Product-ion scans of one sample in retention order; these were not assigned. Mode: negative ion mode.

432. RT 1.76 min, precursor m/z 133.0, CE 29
114.9   4, 132.9   100

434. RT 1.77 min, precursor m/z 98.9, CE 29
54.5   3, 98.6   100

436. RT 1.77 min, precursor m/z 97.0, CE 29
52.7   2, 96.7   100

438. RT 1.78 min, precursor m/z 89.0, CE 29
87.9   20, 88.8   100

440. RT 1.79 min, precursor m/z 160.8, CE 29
72.8   11, 88.8   10, 96.9   5, 100.8   19, 112.9   11, 116.8   100
130.9   20, 132.9   22, 142.7   9, 160.9   11

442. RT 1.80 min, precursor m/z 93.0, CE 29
70.9   1, 92.8   100

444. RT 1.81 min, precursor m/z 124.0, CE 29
61.7   100, 78.9   4, 79.7   67, 104.7   10, 123.8   23

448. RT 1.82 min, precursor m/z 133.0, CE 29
115.0   3, 132.9   100

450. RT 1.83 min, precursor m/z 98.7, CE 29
54.7   3, 98.7   100

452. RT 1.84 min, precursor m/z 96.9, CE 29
52.8   2, 96.7   100

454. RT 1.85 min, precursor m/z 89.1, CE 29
70.9   1, 88.7   100

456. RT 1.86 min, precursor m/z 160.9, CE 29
72.7   12, 88.7   5, 96.8   5, 100.9   17, 112.8   9, 116.7   100
130.8   16, 132.8   17, 143.0   7, 160.9   20

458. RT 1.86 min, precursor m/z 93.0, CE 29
91.7   11, 92.8   100

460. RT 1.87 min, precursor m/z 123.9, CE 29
61.8   100, 79.1   15, 79.8   68, 104.9   11, 123.8   28

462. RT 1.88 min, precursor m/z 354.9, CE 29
311.0   100

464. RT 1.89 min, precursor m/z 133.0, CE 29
114.9   3, 132.9   100

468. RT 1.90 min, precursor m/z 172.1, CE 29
153.1   52, 154.0   96, 172.1   100

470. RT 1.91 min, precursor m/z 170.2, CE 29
151.9   40, 153.0   100, 153.9   4, 170.0   23

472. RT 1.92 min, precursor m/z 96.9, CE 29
52.7   2, 96.7   100

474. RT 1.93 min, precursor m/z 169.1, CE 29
71.7   5, 150.9   5, 152.0   100, 152.9   48, 168.9   19

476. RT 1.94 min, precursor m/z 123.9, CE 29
61.7   100, 79.6   86, 104.9   8, 123.8   25

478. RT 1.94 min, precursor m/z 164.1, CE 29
146.9   100, 148.0   4, 164.0   86

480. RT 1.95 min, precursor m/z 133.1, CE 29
114.8   3, 132.8   100

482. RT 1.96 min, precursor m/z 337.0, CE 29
162.8   8, 191.0   100

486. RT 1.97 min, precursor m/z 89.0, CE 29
87.9   16, 88.8   100

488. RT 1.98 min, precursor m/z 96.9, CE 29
52.8   3, 96.7   100

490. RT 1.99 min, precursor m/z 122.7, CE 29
58.6   3, 59.7   4, 77.7   8, 104.0   4, 104.9   9, 122.8   100

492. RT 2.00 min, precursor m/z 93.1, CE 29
61.0   1, 92.8   100

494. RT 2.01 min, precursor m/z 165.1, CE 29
73.9   13, 101.9   39, 102.8   12, 120.9   22, 132.9   18, 135.8   13
136.7   57, 147.0   100, 148.9   30, 164.9   17

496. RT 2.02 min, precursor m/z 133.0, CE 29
114.9   3, 132.9   100

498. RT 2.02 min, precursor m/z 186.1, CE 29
124.9   100, 126.0   7, 167.1   5, 168.0   4, 169.0   4, 186.0   10

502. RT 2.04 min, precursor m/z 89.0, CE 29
58.9   1, 75.9   1, 88.8   100

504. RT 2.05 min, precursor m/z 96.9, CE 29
52.7   2, 96.9   100

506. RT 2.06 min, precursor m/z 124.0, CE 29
61.7   100, 79.2   23, 79.8   57, 105.0   9, 123.8   23

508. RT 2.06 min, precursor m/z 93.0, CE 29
62.0   1, 73.0   1, 90.0   1, 92.8   100

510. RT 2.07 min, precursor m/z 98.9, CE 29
54.7   3, 98.7   100

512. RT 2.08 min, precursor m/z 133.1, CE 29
114.9   2, 133.0   100

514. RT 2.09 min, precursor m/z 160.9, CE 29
72.8   14, 88.8   8, 96.9   8, 100.8   19, 112.8   12, 116.9   100
130.9   36, 132.9   27, 143.0   9, 160.9   16

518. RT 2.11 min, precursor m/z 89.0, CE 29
76.0   1, 88.7   100

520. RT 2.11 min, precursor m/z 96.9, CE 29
52.8   2, 96.7   100

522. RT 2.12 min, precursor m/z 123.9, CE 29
61.1   5, 61.8   100, 79.1   32, 79.9   64, 103.7   7, 104.9   11
123.8   24

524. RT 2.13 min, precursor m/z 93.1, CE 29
62.1   1, 89.9   1, 92.7   100

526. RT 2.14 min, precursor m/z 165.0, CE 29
73.8   25, 74.8   19, 101.9   43, 121.1   25, 132.8   24, 135.7   24
136.9   93, 146.9   100, 148.9   51, 164.8   21

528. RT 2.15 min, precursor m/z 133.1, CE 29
114.9   3, 132.9   100

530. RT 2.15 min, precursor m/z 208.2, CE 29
119.0   4, 119.9   20, 120.9   9, 144.9   4, 145.9   8, 164.0   100
165.0   7, 190.0   7

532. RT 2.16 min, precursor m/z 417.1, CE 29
208.0   100

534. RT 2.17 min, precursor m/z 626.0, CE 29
207.9   28, 370.4   9, 379.2   9, 414.3   68, 415.2   82, 416.1   100
417.1   74, 547.3   8, 602.9   7, 610.5   20

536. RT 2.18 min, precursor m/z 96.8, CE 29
52.8   2, 96.8   100

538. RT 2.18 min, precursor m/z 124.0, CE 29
61.6   100, 79.1   22, 79.8   51, 103.8   4, 104.9   9, 123.9   27

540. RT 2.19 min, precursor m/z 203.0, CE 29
115.9   28, 141.8   9, 159.0   100, 160.0   10, 185.9   9

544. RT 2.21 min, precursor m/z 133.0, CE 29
114.9   3, 132.9   100

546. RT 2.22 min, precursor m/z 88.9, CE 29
87.9   22, 88.9   100

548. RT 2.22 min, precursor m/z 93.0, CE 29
72.9   1, 92.8   100

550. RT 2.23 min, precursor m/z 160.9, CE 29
58.7   5, 72.8   15, 88.8   10, 100.8   13, 112.9   11, 116.8   100
130.9   23, 133.0   26, 142.8   13, 160.9   14

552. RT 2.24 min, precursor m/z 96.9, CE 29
52.8   2, 96.7   100

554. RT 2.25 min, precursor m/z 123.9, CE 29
61.7   100, 79.0   11, 79.7   69, 104.9   8, 124.0   24

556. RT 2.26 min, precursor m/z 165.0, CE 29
73.8   24, 74.7   14, 101.8   34, 120.8   24, 132.9   19, 136.0   25
136.8   72, 147.0   100, 149.0   34, 164.8   33

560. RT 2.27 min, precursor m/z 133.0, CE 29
114.9   3, 132.9   100

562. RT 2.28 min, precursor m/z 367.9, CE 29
160.8   4, 179.0   100, 193.1   5, 250.1   6, 251.0   6, 350.1   77

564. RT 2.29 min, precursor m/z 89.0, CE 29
88.0   32, 88.7   100

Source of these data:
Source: Nicotiana tabacum
Preparation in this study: Lyophilized leaf (6 mg) extracted in methanol with recovery standards on a MicroLab STAR system; split for LC and GC. LC-MS on Thermo LTQ in positive and negative ion modes.
Strain: White Burley
Material: leaf
Method: LC-MS negative ion mode, Thermo LTQ
Data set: M-CMV infected Nicotiana tabacum
